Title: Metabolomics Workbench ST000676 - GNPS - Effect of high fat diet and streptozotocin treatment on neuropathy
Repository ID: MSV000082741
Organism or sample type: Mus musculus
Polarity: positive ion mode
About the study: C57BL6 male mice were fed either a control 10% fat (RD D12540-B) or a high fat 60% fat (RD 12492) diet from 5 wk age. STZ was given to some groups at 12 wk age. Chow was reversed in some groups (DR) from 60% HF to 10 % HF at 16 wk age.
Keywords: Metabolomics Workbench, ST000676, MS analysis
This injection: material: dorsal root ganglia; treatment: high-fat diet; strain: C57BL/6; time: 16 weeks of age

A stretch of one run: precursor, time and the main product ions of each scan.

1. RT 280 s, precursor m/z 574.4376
strong (>30%): 574.438
medium (5-30%): 102.128 149.023 279.159 473.318
weak (<5%): 101.109 205.086 296.176 296.332 296.342 361.190 417.248 572.623

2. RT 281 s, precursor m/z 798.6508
strong (>30%): 326.341 326.376 391.285
medium (5-30%): 149.021 167.036 184.078 261.150 279.160 326.284 326.300 408.315 417.257 417.277 473.311 473.330 780.544 780.570 796.030

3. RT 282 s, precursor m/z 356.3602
strong (>30%): 339.345 356.358
medium (5-30%): 59.063 298.311 322.318 338.341 338.384
weak (<5%): 60.046 83.088 88.113 114.091 136.115 194.196 280.297 280.312 296.329 304.305 338.364

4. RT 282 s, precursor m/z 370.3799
strong (>30%): 59.063 312.323 370.377
medium (5-30%): 282.319 352.361 353.348
weak (<5%): 296.326 310.310 324.325 352.407

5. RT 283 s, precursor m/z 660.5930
strong (>30%): 270.315
medium (5-30%): 660.583
weak (<5%): 382.393

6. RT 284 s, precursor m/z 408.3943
strong (>30%): 149.023 391.285
medium (5-30%): 167.034 279.156 408.398
weak (<5%): 71.089 113.131 261.144

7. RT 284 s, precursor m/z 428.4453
strong (>30%): 428.444
medium (5-30%): 336.359 410.420 410.440
weak (<5%): 88.114 102.125 294.315 298.354 327.347 336.375 369.114 392.407 411.340

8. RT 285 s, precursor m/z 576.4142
strong (>30%): 298.311 298.347 576.412
medium (5-30%): 279.161
weak (<5%): 88.110 149.021 205.082 205.090 280.154 413.291 530.434 559.378

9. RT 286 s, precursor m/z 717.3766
strong (>30%): 326.349 326.384 717.376
medium (5-30%): 97.078 184.079 191.139 298.336 298.344 299.337 327.356 327.388 657.167
weak (<5%): 298.314 327.329 327.374

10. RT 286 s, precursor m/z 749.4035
strong (>30%): 129.101 129.106 184.070 184.086 341.106 608.491 731.542
medium (5-30%): 87.052

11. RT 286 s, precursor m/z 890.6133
strong (>30%): 270.314 890.618
weak (<5%): 505.252 828.476 873.544

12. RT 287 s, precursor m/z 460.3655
strong (>30%): 159.066 301.145 302.142 383.302 383.321 443.285
medium (5-30%): 69.048 119.084 163.139 326.340 339.321 425.321 443.236

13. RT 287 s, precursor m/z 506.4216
strong (>30%): 88.112 489.315 506.418
medium (5-30%): 377.190 433.254
weak (<5%): 321.113 377.175 433.336 471.218 489.442 504.786

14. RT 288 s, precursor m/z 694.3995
strong (>30%): 579.536
medium (5-30%): 694.408
weak (<5%): 253.254 467.375 677.496

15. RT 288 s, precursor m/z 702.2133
strong (>30%): 355.069 371.102 445.120 702.215
medium (5-30%): 223.069 266.994 281.053 297.080 341.016 429.091 667.158
weak (<5%): 207.041 223.056 284.333 391.290 667.180 685.174 685.194

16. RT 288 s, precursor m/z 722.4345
strong (>30%): 722.435
medium (5-30%): 102.127 444.341 621.310 705.477
weak (<5%): 87.046 177.117 302.139 397.314 442.321

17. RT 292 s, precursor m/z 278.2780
strong (>30%): 149.024
medium (5-30%): 98.972 158.011 205.082 243.135
weak (<5%): 121.032 134.105 243.124 261.241

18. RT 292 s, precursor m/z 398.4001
strong (>30%): 338.341 342.338
medium (5-30%): 280.296 282.323 366.370 381.366
weak (<5%): 282.306 324.324 338.965 342.369 380.401 381.237

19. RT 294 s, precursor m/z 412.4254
strong (>30%): 59.064 284.295 324.320 338.380 354.374 395.386
medium (5-30%): 88.109 100.120 264.270 346.299 351.889 363.334 394.335 394.369 394.399 394.436 395.371
weak (<5%): 123.116

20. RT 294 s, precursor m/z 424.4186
strong (>30%): 424.419
medium (5-30%): 59.065 296.337 298.324 366.367 407.220 407.384
weak (<5%): 83.086 99.046 298.297 406.390 406.424

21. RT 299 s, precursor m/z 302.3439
strong (>30%): 118.063 132.080 133.089 284.324
medium (5-30%): 117.060 119.073 267.203

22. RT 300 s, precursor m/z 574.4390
strong (>30%): 574.434
medium (5-30%): 88.113 149.022 279.157
weak (<5%): 205.086 296.190 296.329 300.325 572.597

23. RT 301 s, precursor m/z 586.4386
strong (>30%): 300.324 542.472 569.469
medium (5-30%): 99.096 100.111 439.370 501.358 569.338 569.493

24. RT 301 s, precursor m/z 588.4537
strong (>30%): 588.455
medium (5-30%): 102.128 300.330 310.342 487.337
weak (<5%): 101.113 270.309 309.271 310.309 487.320

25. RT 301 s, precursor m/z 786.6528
strong (>30%): 786.653
medium (5-30%): 300.325 375.206 431.270 487.331
weak (<5%): 184.074 368.387 396.438 597.482 600.501 601.492 601.535 617.309 724.837

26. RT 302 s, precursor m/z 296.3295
strong (>30%): 149.023
medium (5-30%): 205.086 279.160 296.332
weak (<5%): 121.028

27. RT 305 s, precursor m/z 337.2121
strong (>30%): 59.063 337.211
medium (5-30%): 279.081
weak (<5%): 71.084 95.084 97.104

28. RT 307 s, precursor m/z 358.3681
strong (>30%): 340.358 340.384 341.091
medium (5-30%): 254.284 256.297 272.296 338.378 341.356
weak (<5%): 58.069 85.062 228.087 256.961 339.376

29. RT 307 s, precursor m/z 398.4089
strong (>30%): 398.408
medium (5-30%): 59.061 340.364 380.382 380.411 380.429 381.367
weak (<5%): 59.073 135.121 282.310 310.303 363.388 366.372

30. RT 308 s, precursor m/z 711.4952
strong (>30%): 711.498
medium (5-30%): 59.065 433.332
weak (<5%): 433.392

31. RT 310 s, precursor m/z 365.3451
strong (>30%): 365.347
medium (5-30%): 59.066 88.112 149.022 279.146 320.292 320.313
weak (<5%): 86.099 95.088 185.047 203.046 203.063 241.063 242.967 305.154 320.305 330.262 347.328

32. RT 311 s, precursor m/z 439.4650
strong (>30%): 439.466
medium (5-30%): 88.113 352.354
weak (<5%): 59.062 300.333 366.379 379.139 379.290 380.348 398.290 421.371 422.354

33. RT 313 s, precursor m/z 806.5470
strong (>30%): 708.575 806.548
medium (5-30%): 184.074 546.533 726.546 726.584
weak (<5%): 262.259 264.267 312.369 414.259 528.523 530.536 564.552 621.548 661.494 665.502 724.553 788.527

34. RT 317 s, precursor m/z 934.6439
strong (>30%): 934.644
medium (5-30%): 471.233 527.299 637.301 693.362 731.417 749.424
weak (<5%): 415.170 563.227 581.243 583.359 619.282 639.417 675.348 805.480 805.515 843.532 861.547

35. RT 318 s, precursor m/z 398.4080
strong (>30%): 59.063 380.426
medium (5-30%): 340.359 340.376 342.329 380.386 381.358 381.373
weak (<5%): 88.110 296.338 312.361 324.366 338.334 338.381 366.370 380.352

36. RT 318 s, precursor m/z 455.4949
strong (>30%): 368.388 414.267 455.496
medium (5-30%): 88.112
weak (<5%): 284.293 378.360 413.276 414.296 437.450 438.438

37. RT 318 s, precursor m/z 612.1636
strong (>30%): 223.060 281.050 297.093 355.069 612.156
medium (5-30%): 207.029 248.998 265.012 297.078 299.061 355.057 373.068 487.041 595.118
weak (<5%): 207.041

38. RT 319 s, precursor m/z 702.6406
strong (>30%): 312.362
medium (5-30%): 184.072
weak (<5%): 185.075

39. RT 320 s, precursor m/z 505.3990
strong (>30%): 59.065 488.361
medium (5-30%): 115.086 487.434

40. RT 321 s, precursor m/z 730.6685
strong (>30%): 312.364 340.393 730.667
medium (5-30%): 391.283
weak (<5%): 149.020 167.029 184.073 284.325 340.355

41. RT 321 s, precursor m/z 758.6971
strong (>30%): 312.362 758.695
medium (5-30%): 184.073 368.392 573.484
weak (<5%): 313.285 368.414 617.449 617.503

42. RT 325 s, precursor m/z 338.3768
strong (>30%): 338.378
medium (5-30%): 59.062
weak (<5%): 55.058 57.072 60.070 60.082 69.071 83.086 84.079 125.102 251.243 256.266 279.161 303.304 321.313 321.329

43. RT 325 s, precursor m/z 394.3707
strong (>30%): 150.027 151.027 282.308 312.307 377.324
medium (5-30%): 57.074 110.065 113.130 116.146 149.025 152.031 168.037 282.321 284.327 376.357 376.378 377.244 377.268

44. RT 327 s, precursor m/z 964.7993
strong (>30%): 312.361 964.797

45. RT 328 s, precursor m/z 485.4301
strong (>30%): 485.429
medium (5-30%): 59.063 265.265 467.457 468.383
weak (<5%): 71.059 132.139 198.072 207.137 266.282 301.132 312.369 417.319 418.363 436.393 450.424

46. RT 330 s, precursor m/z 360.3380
strong (>30%): 284.319 360.340
medium (5-30%): 58.068 163.076 282.312 283.318
weak (<5%): 59.066 59.076 105.036 301.138 343.096 343.156 343.300

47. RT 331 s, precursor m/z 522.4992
strong (>30%): 132.139 522.496
medium (5-30%): 59.059 88.115

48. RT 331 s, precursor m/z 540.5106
strong (>30%): 59.065 191.107 326.378 354.374 482.446 522.487 523.341 523.402 523.427
medium (5-30%): 88.114 312.363 327.201 354.389 505.372

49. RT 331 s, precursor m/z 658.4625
strong (>30%): 301.143 658.466
medium (5-30%): 292.200 304.204 380.401 413.285 441.329 459.287 641.460 641.520 641.560
weak (<5%): 354.363 623.488 641.537

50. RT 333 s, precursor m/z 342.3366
strong (>30%): 282.314 301.143
medium (5-30%): 58.067

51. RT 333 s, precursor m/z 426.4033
strong (>30%): 59.064 368.352 408.430 409.403
medium (5-30%): 55.054 151.156 282.312 296.326 336.373 354.384 368.332 368.375 391.411 409.304 409.443
weak (<5%): 368.398

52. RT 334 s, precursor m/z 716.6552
strong (>30%): 326.379 716.655
weak (<5%): 326.335 354.377 376.355 391.284

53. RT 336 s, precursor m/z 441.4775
strong (>30%): 88.113 354.374 441.474
weak (<5%): 340.353 340.365 355.374 382.395 383.407 423.447

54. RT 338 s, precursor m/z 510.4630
strong (>30%): 510.457
medium (5-30%): 59.061 443.391 452.404 469.310 469.339 492.449
weak (<5%): 119.084 184.076 312.358 329.171 452.430 464.455 475.440 493.463 493.482

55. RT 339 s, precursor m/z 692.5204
strong (>30%): 692.521
medium (5-30%): 184.071 301.143 413.271 414.268 577.512
weak (<5%): 125.001 302.143 354.360 549.481 549.502 577.549 581.214 657.356

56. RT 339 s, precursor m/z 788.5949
strong (>30%): 603.528 730.542
medium (5-30%): 184.074 601.504 602.530
weak (<5%): 599.487 601.537 647.511 771.642

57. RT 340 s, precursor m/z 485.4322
strong (>30%): 485.431
medium (5-30%): 59.061 132.138 468.474
weak (<5%): 71.064 298.347

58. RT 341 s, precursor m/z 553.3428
strong (>30%): 497.280
medium (5-30%): 313.181
weak (<5%): 59.062 265.184 313.263 441.188 441.212 497.320 535.514

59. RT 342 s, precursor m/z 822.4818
strong (>30%): 822.494
medium (5-30%): 637.523
weak (<5%): 184.069 298.343 354.374 354.398 354.416 540.200 562.513 579.529 579.559 639.494 740.573 762.477 762.584 764.483 764.516 819.960

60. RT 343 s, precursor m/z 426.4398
strong (>30%): 59.063 282.318 368.386 370.364 409.406
medium (5-30%): 298.343 310.349 366.369 380.402 409.358 409.424
weak (<5%): 57.075 81.075 288.923 367.384

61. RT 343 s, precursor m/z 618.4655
strong (>30%): 618.467
medium (5-30%): 88.114 562.389
weak (<5%): 279.162 298.351 340.400 455.338 562.413

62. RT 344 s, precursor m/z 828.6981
strong (>30%): 298.347
weak (<5%): 769.471 772.635

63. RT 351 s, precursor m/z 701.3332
strong (>30%): 575.506
medium (5-30%): 184.075 298.347
weak (<5%): 299.355 603.525 683.493 699.320

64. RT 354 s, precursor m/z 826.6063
strong (>30%): 739.457 768.551
medium (5-30%): 184.073 457.200 641.565
weak (<5%): 298.342 328.352 544.253 708.555 739.421 766.534 808.592 808.669

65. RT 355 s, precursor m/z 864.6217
strong (>30%): 806.569
medium (5-30%): 184.073 604.541 679.558
weak (<5%): 603.534

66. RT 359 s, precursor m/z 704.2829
strong (>30%): 184.073
medium (5-30%): 185.076
weak (<5%): 125.000 686.566

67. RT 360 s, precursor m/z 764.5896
strong (>30%): 623.502
medium (5-30%): 337.274 579.526 706.538
weak (<5%): 184.073

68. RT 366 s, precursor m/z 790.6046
strong (>30%): 605.542 732.554
medium (5-30%): 184.073 604.541 649.518
weak (<5%): 369.350 603.538

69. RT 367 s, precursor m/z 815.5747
strong (>30%): 630.551 674.519 806.567 807.572
medium (5-30%): 184.073 629.552
weak (<5%): 628.537 673.520 732.555

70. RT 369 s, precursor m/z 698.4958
strong (>30%): 681.474 698.502
medium (5-30%): 119.085 311.261 557.493
weak (<5%): 388.255 388.277 413.322 547.408 663.468

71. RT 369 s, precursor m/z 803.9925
strong (>30%): 184.072 618.549 621.479 745.472 783.578
medium (5-30%): 413.261 604.541 618.567 621.504 628.545 745.506 758.544 782.537 782.563 782.587 784.549 784.585 784.597

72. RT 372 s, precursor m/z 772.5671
strong (>30%): 339.289 385.274 388.260 631.505
medium (5-30%): 336.288 508.288 587.540
weak (<5%): 290.286 434.264 506.282 754.518

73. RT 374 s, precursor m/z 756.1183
strong (>30%): 576.570 594.577 738.606
medium (5-30%): 184.071 696.497
weak (<5%): 264.266

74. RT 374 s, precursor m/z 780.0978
strong (>30%): 184.071 721.475 758.567 759.569 760.568
medium (5-30%): 185.075 575.515 597.475 597.499 721.546 758.613
weak (<5%): 146.986 575.488
